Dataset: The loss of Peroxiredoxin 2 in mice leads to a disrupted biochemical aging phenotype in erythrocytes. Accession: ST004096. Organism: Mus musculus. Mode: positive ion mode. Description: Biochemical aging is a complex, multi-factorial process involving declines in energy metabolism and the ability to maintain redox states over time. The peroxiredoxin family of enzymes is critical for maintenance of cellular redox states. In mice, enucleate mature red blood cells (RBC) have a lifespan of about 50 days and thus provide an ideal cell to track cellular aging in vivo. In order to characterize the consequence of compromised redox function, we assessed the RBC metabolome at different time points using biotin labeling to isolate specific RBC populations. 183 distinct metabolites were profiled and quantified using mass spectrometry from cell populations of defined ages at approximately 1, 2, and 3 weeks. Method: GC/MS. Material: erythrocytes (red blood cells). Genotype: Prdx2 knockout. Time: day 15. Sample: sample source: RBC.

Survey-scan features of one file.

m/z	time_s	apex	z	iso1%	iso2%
133.1	286	2.8e5	-	-	-
268.2	286	2.6e5	-	-	-
222.2	286	2.4e5	-	-	-
141.2	286	2.3e5	-	-	-
181.2	286	2.3e5	-	-	-
160.2	286	2.3e5	1	19	19
184.1	286	2.2e5	-	-	-
95.2	286	2.1e5	-	-	-
183.1	286	2.0e5	-	-	-
186.1	286	1.7e5	-	-	-
179.2	286	1.5e5	-	-	-
123.1	286	1.5e5	-	-	-
267.3	286	1.4e5	-	-	-
191.2	286	1.4e5	-	-	-
182.2	286	1.4e5	-	-	-
189.3	286	1.4e5	-	-	-
174.2	286	1.3e5	-	-	-
205.9	286	1.2e5	-	-	-
341.0	286	1.2e5	-	-	-
209.2	286	1.1e5	-	-	-
187.1	286	1.1e5	-	-	-
138.1	286	1.0e5	-	-	-
266.4	286	9.5e4	-	-	-
139.1	286	8.4e4	-	-	-
155.2	286	8.1e4	-	-	-
239.0	286	7.3e4	-	-	-
177.2	286	7.3e4	-	-	-
223.3	286	1.1e5	-	-	-
211.1	286	8.5e4	-	-	-
163.1	287	8.6e4	-	-	-
190.2	287	2.5e5	-	-	-
171.2	288	1.5e5	-	-	-
96.1	288	2.0e5	-	-	-
120.2	288	1.3e5	1	15	-
67.3	288	1.1e5	-	-	-
99.0	288	1.0e5	-	-	-
281.2	289	1.4e5	-	-	-
76.6	291	2.1e5	-	-	-
86.2	291	3.2e5	-	-	-
89.0	292	1.9e5	-	-	-
76.1	292	1.9e5	-	-	-
61.1	292	1.3e5	-	-	-
90.1	292	7.1e4	-	-	-
59.1	292	3.1e5	-	-	-
83.2	292	2.8e5	-	-	-
54.1	292	2.1e5	-	-	-
91.1	292	1.5e5	-	-	-
66.5	292	1.5e5	-	-	-
79.1	292	9.0e4	-	-	-
68.3	293	9.1e4	-	-	-
188.2	294	2.9e5	1	21	22
206.6	294	1.6e5	-	-	-
59.1	294	3.0e5	-	-	-
203.1	294	2.6e5	-	-	-
142.0	294	1.9e5	-	-	-
116.0	294	1.1e5	-	-	-
209.2	294	3.1e5	-	-	-
208.1	294	1.7e5	-	-	-
112.8	294	1.4e5	-	-	-
101.1	294	1.2e5	-	-	-
126.0	294	9.2e4	-	-	-
67.2	294	7.4e4	-	-	-
124.4	294	7.1e4	-	-	-
78.0	294	7.0e4	-	-	-
84.1	295	3.4e5	-	-	-
57.1	295	3.2e5	-	-	-
71.1	295	3.0e5	-	-	-
97.1	295	3.0e5	-	-	-
140.0	295	2.8e5	-	-	-
125.1	295	2.6e5	-	-	-
210.2	295	2.6e5	1	23	-
58.1	295	2.3e5	-	-	-
96.0	295	1.8e5	-	-	-
192.1	295	1.8e5	-	-	-
98.1	295	1.8e5	-	-	-
165.2	295	1.7e5	-	-	-
85.2	295	1.6e5	-	-	-
117.1	295	1.2e5	-	-	-
111.0	295	8.4e4	-	-	-
93.2	295	7.9e4	-	-	-
92.1	295	7.9e4	-	-	-
191.1	295	1.7e5	-	-	-
113.1	295	1.3e5	-	-	-
62.9	295	9.8e4	-	-	-
176.1	296	2.2e5	-	-	-
66.3	296	1.1e5	-	-	-
204.2	296	1.5e5	-	-	-
104.2	296	1.1e5	-	-	-
133.2	296	1.0e5	-	-	-
131.1	296	8.4e4	-	-	-
101.2	296	2.2e5	-	-	-
66.0	296	2.0e5	-	-	-
100.1	296	1.2e5	-	-	-
115.4	297	8.4e4	-	-	-
131.1	298	7.5e4	-	-	-
280.9	298	1.2e5	-	-	-
71.4	298	1.0e5	-	-	-
82.2	300	9.5e4	-	-	-
124.1	300	7.6e4	-	-	-
81.9	301	1.1e5	-	-	-
97.1	301	9.0e4	-	-	-
66.1	301	7.2e4	-	-	-
174.2	301	2.4e5	-	-	-
59.1	302	1.3e5	-	-	-
61.0	302	7.1e4	-	-	-
57.1	302	7.0e4	-	-	-
131.2	302	1.5e5	-	-	-
117.1	302	8.4e4	-	-	-
209.1	302	9.9e4	-	-	-
355.1	303	2.0e5	-	-	-
146.1	303	1.1e5	-	-	-
268.0	303	9.6e4	-	-	-
281.2	303	2.0e5	-	-	-
267.2	303	1.7e5	-	-	-
356.1	303	1.1e5	-	-	-
357.1	303	1.0e5	-	-	-
89.2	303	1.3e5	-	-	-
190.1	303	9.0e4	-	-	-
97.0	305	1.4e5	-	-	-
170.2	305	1.1e5	1	20	-
141.1	305	9.8e4	-	-	-
96.0	305	9.3e4	-	-	-
68.1	305	7.0e4	-	-	-
191.2	305	1.1e5	-	-	-
158.2	306	2.4e5	1	20	-
116.0	306	1.5e5	-	-	-
84.1	306	1.1e5	-	-	-
70.1	306	9.5e4	-	-	-
84.9	306	7.6e4	-	-	-
85.2	307	2.7e5	-	-	-
58.1	307	2.0e5	-	-	-
56.1	307	1.5e5	-	-	-
146.2	307	1.0e5	-	-	-
57.1	307	9.9e4	-	-	-
76.3	307	1.4e5	-	-	-
231.1	307	9.7e4	-	-	-
133.1	307	9.7e4	-	-	-
216.2	307	9.1e4	-	-	-
132.5	307	7.9e4	-	-	-
188.1	307	1.3e5	-	-	-
120.1	308	9.3e4	-	-	-
267.0	308	1.3e5	-	-	-
355.2	308	9.5e4	-	-	-
190.7	309	2.3e5	-	-	-
204.3	309	8.1e4	-	-	-
206.5	309	1.2e5	-	-	-
96.9	310	1.4e5	-	-	-
141.2	311	2.6e5	1	19	-
58.2	311	2.2e5	-	-	-
208.1	311	2.1e5	-	-	-
194.3	311	1.5e5	-	-	-
85.1	311	1.0e5	-	-	-
71.2	311	9.1e4	-	-	-
96.0	311	7.8e4	-	-	-
193.2	311	7.7e4	-	-	-
57.2	311	2.0e5	-	-	-
68.2	311	1.6e5	-	-	-
55.2	311	1.6e5	-	-	-
54.1	311	1.6e5	-	-	-
99.1	311	1.4e5	-	-	-
148.3	311	1.1e5	-	-	-
140.2	311	1.0e5	-	-	-
206.0	311	1.0e5	-	-	-
98.2	311	9.7e4	-	-	-
84.0	311	9.4e4	-	-	-
168.2	311	9.2e4	-	-	-
149.1	311	8.8e4	-	-	-
72.4	311	2.6e5	-	-	-
117.1	311	8.7e4	-	-	-
191.8	312	9.1e4	-	-	-
146.7	313	2.7e5	-	-	-
192.2	314	1.9e5	-	-	-
99.9	314	8.7e4	-	-	-
242.1	314	8.5e4	-	-	-
206.5	315	1.1e5	-	-	-
146.1	315	7.7e4	-	-	-
98.1	315	1.3e5	-	-	-
120.0	315	9.8e4	-	-	-
117.1	315	7.6e4	-	-	-
76.3	316	1.2e5	-	-	-
149.0	317	9.3e4	-	-	-
205.2	318	8.9e4	-	-	-
151.0	318	7.2e4	-	-	-
196.2	318	2.7e5	1	11	-
72.1	318	2.4e5	-	-	-
70.1	318	1.6e5	-	-	-
83.3	318	9.6e4	-	-	-
96.1	318	9.2e4	-	-	-
181.3	318	8.6e4	-	-	-
82.2	318	7.3e4	-	-	-
198.2	319	1.0e5	-	-	-
100.1	319	1.2e5	-	-	-
131.1	319	7.3e4	-	-	-
281.2	319	2.4e5	1	32	-
146.3	319	1.0e5	-	-	-
145.8	319	8.1e4	-	-	-
78.1	320	2.2e5	-	-	-
51.2	320	1.3e5	-	-	-
59.1	320	1.0e5	-	-	-
55.1	320	1.0e5	-	-	-
66.1	320	1.0e5	-	-	-
88.7	320	9.9e4	-	-	-
216.1	320	9.4e4	-	-	-
79.2	320	9.3e4	-	-	-
221.2	320	8.7e4	-	-	-
114.2	320	8.5e4	-	-	-
115.1	320	8.5e4	-	-	-
188.2	320	2.0e5	1	22	-
89.3	320	1.6e5	-	-	-
56.1	320	1.5e5	-	-	-
120.0	320	1.2e5	-	-	-
133.2	320	1.2e5	-	-	-
57.1	320	1.1e5	-	-	-
206.3	320	9.9e4	-	-	-
71.1	320	8.3e4	-	-	-
103.0	320	8.1e4	-	-	-
63.0	320	8.0e4	-	-	-
199.2	320	7.8e4	-	-	-
83.8	320	8.5e4	-	-	-
104.1	320	8.2e4	-	-	-
106.2	320	7.1e4	-	-	-
52.1	320	7.2e4	-	-	-
117.2	322	7.2e4	-	-	-
188.2	323	1.6e5	-	-	-
144.2	323	1.5e5	-	-	-
206.4	324	1.1e5	-	-	-
211.2	324	9.9e4	1	18	-
241.4	324	1.4e5	-	-	-
281.4	324	7.2e4	-	-	-
267.0	325	7.4e4	-	-	-
261.1	326	1.9e5	-	-	-
191.4	326	1.5e5	-	-	-
145.6	326	8.5e4	-	-	-
262.2	326	7.8e4	-	-	-
246.3	326	7.6e4	-	-	-
171.2	326	2.6e5	1	22	-
205.1	326	2.5e5	-	-	-
130.2	326	2.1e5	-	-	-
245.2	326	2.0e5	-	-	-
133.1	326	1.9e5	1	17	-
232.1	326	1.8e5	-	-	-
206.3	326	1.8e5	-	-	-
208.1	326	1.7e5	-	-	-
261.5	326	1.6e5	-	-	-
100.1	326	1.6e5	-	-	-
209.1	326	1.6e5	-	-	-
252.1	326	1.5e5	1	22	22
192.2	326	1.5e5	-	-	-
168.1	326	1.5e5	1	15	-
224.2	326	1.5e5	-	-	-
146.1	326	1.5e5	-	-	-
76.1	326	1.4e5	-	-	-
145.1	326	1.4e5	-	-	-
131.2	326	1.4e5	-	-	-
173.1	326	1.3e5	-	-	-
159.1	326	1.3e5	-	-	-
189.1	326	1.2e5	-	-	-
227.0	326	1.2e5	-	-	-
193.1	326	1.2e5	-	-	-
174.1	326	1.1e5	-	-	-
132.2	326	9.4e4	-	-	-
52.1	326	9.3e4	-	-	-
102.0	326	8.5e4	-	-	-
247.0	326	8.1e4	-	-	-
187.4	326	7.9e4	-	-	-
190.1	326	7.5e4	-	-	-
276.2	326	7.4e4	-	-	-
144.2	326	7.0e4	-	-	-
59.1	326	2.1e5	-	-	-
116.2	326	1.7e5	-	-	-
189.3	326	1.0e5	-	-	-
205.8	326	8.0e4	-	-	-
78.1	326	7.9e4	-	-	-
115.0	326	7.3e4	-	-	-
188.3	327	9.2e4	-	-	-
70.1	327	1.8e5	-	-	-
112.2	327	9.0e4	-	-	-
56.1	327	2.9e5	-	-	-
84.2	328	2.0e5	-	-	-
99.1	328	1.8e5	-	-	-
98.0	328	8.3e4	-	-	-
86.1	328	2.5e5	-	-	-
55.2	328	1.0e5	-	-	-
128.2	328	8.4e4	-	-	-
99.8	328	7.4e4	-	-	-
125.5	329	1.0e5	-	-	-
57.2	329	1.0e5	-	-	-
96.5	329	7.8e4	-	-	-
143.2	329	7.5e4	-	-	-
85.2	329	7.1e4	-	-	-
68.7	329	1.1e5	-	-	-
211.0	330	1.8e5	-	-	-
281.1	330	1.7e5	-	-	-
210.9	330	1.2e5	-	-	-
197.9	330	8.8e4	-	-	-
120.1	331	1.2e5	-	-	-
280.7	331	7.8e4	-	-	-
145.3	332	9.8e4	-	-	-
84.1	333	1.5e5	-	-	-
198.2	333	1.2e5	-	-	-
114.1	333	1.0e5	-	-	-
57.1	333	7.3e4	-	-	-
85.3	333	1.9e5	-	-	-
392.4	333	1.4e5	-	-	-
76.2	333	1.1e5	-	-	-
391.9	334	1.3e5	-	-	-
85.8	334	9.0e4	-	-	-
145.8	334	1.0e5	-	-	-
118.4	334	7.2e4	-	-	-
100.1	335	3.3e5	-	-	-
191.1	335	3.0e5	-	-	-
133.1	335	2.7e5	1	18	13
148.1	335	2.5e5	-	-	-
336.1	335	2.3e5	-	-	-
168.2	335	2.2e5	-	-	-
59.1	335	1.7e5	-	-	-
188.2	335	1.6e5	-	-	-
189.1	335	1.6e5	-	-	-
149.0	335	1.4e5	-	-	-
151.1	335	1.3e5	-	-	-
216.0	335	1.2e5	-	-	-
174.1	335	1.1e5	-	-	-
232.1	335	1.1e5	1	21	-
167.6	335	1.1e5	-	-	-
95.2	335	7.7e4	-	-	-
211.3	335	7.2e4	-	-	-
158.2	335	7.2e4	-	-	-
247.5	335	2.1e5	-	-	-
99.6	335	1.6e5	-	-	-
252.1	335	1.6e5	-	-	-
192.1	335	1.6e5	-	-	-
168.1	335	1.5e5	-	-	-
132.3	335	1.5e5	-	-	-
206.1	335	1.3e5	-	-	-
71.1	335	1.1e5	-	-	-
190.1	335	1.1e5	-	-	-
130.9	335	1.0e5	-	-	-
337.2	335	1.0e5	-	-	-
193.2	335	9.6e4	-	-	-
119.0	335	8.5e4	-	-	-
177.1	335	7.9e4	-	-	-
218.5	335	7.5e4	-	-	-
103.1	335	8.5e4	-	-	-
131.3	336	7.6e4	-	-	-
206.5	337	1.5e5	-	-	-
66.2	338	9.7e4	-	-	-
193.1	338	1.7e5	-	-	-
194.1	338	9.0e4	-	-	-
101.2	338	8.9e4	-	-	-
187.2	338	8.8e4	-	-	-
382.2	338	7.8e4	-	-	-
188.2	338	3.1e5	1	21	-
186.2	338	2.9e5	-	-	-
78.1	338	2.9e5	-	-	-
76.0	338	2.9e5	-	-	-
69.0	338	2.8e5	-	-	-
100.1	338	2.3e5	-	-	-
196.4	338	2.0e5	-	-	-
195.9	338	1.5e5	-	-	-
70.1	338	1.4e5	-	-	-
241.9	338	1.1e5	-	-	-
367.2	338	9.9e4	1	37	-
104.1	338	7.5e4	-	-	-
57.1	338	7.5e4	-	-	-
63.1	338	7.4e4	-	-	-
257.2	338	7.3e4	-	-	-
125.9	338	7.1e4	-	-	-
71.1	338	1.8e5	-	-	-
59.1	338	1.6e5	-	-	-
96.1	338	1.0e5	-	-	-
120.1	338	9.3e4	-	-	-
195.3	338	7.8e4	-	-	-
206.3	339	1.2e5	-	-	-
55.1	339	9.4e4	-	-	-
242.3	339	8.4e4	-	-	-
102.1	339	7.8e4	-	-	-
103.0	339	3.2e5	-	-	-
71.4	339	2.0e5	-	-	-
133.1	339	1.8e5	-	-	-
221.1	339	1.4e5	-	-	-
131.0	339	1.4e5	-	-	-
243.0	339	1.4e5	1	29	-
177.2	339	1.3e5	-	-	-
146.3	339	1.3e5	-	-	-
178.0	339	7.5e4	-	-	-
266.2	339	7.2e4	-	-	-
149.1	339	2.2e5	-	-	-
191.1	339	1.5e5	-	-	-
117.1	339	1.1e5	-	-	-
150.2	339	7.9e4	-	-	-
190.2	339	7.3e4	-	-	-
205.1	339	7.1e4	-	-	-
281.1	339	3.2e5	-	-	-
282.1	339	1.4e5	-	-	-
119.9	339	8.9e4	-	-	-
211.2	341	7.2e4	-	-	-
56.1	342	3.4e5	-	-	-
171.1	342	1.1e5	1	14	-
188.2	342	1.0e5	-	-	-
206.2	342	7.5e4	-	-	-
